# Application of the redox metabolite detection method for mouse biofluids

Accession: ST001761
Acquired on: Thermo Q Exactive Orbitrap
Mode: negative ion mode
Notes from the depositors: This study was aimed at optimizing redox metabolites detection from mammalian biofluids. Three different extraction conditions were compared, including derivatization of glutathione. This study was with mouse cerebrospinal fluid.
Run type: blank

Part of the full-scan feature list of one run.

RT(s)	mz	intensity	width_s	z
962	130.051	2.0e4	17	-
962	197.155	1.9e4	8	-
962	212.002	1.8e4	14	-
962	454.837	1.7e4	3	-
962	223.076	1.6e4	8	-
962	130.087	1.6e4	8	-
962	182.956	1.6e4	23	-
964	139.077	2.4e4	21	-
964	126.020	2.1e4	41	-
964	282.911	1.2e4	7	-
965	86.025	2.0e4	47	-
965	208.954	1.7e4	6	-
965	89.061	1.5e4	27	-
965	241.056	1.5e4	3	-
965	254.926	1.2e4	9	-
965	313.079	1.1e4	8	-
967	152.984	1.8e4	9	-
967	156.955	1.4e4	18	-
967	105.936	1.4e4	14	-
967	299.887	1.3e4	12	-
967	373.063	1.2e4	14	-
968	166.066	2.2e4	33	-
968	118.942	1.8e4	8	-
968	377.860	1.4e4	26	-
968	466.989	1.4e4	5	-
968	153.031	1.3e4	17	-
968	392.834	1.2e4	8	-
968	140.035	1.2e4	8	-
970	97.030	1.8e4	38	-
970	89.043	1.4e4	14	-
970	207.103	1.3e4	9	-
970	272.929	1.2e4	11	-
971	83.014	2.3e4	39	-
973	252.944	2.6e4	15	-
973	173.958	2.6e4	53	-
973	96.985	2.3e4	48	-
973	234.933	1.7e4	14	-
973	187.134	1.2e4	8	-
974	207.139	2.2e4	42	-
974	169.098	2.1e4	30	-
